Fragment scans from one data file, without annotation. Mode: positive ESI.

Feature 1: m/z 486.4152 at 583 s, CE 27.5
133.1011 999
370.3307 563
486.4166 514
134.1043 496
59.0493 456
58.0653 355

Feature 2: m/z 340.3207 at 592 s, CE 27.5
57.0700 999
69.0699 868

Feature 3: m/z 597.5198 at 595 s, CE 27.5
102.1276 999
98.3447 955

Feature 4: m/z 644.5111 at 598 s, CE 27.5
264.2685 999

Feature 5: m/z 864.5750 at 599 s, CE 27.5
389.3047 999
184.0733 533

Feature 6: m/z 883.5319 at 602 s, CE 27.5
623.5022 999
81.0698 765
184.0728 719
313.2737 691
79.0540 670
109.1011 605
67.0542 583
95.0854 500
93.0697 489

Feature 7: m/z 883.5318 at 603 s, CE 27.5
184.0728 999
313.2733 924
98.3440 878

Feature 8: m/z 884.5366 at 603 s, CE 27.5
184.0735 999
67.0542 812

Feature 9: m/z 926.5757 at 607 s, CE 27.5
69.0132 999

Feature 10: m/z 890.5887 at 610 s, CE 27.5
69.0345 999

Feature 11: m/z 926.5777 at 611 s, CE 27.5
98.3457 999

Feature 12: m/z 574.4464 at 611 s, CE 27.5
229.1794 999
69.0037 467
81.0697 407
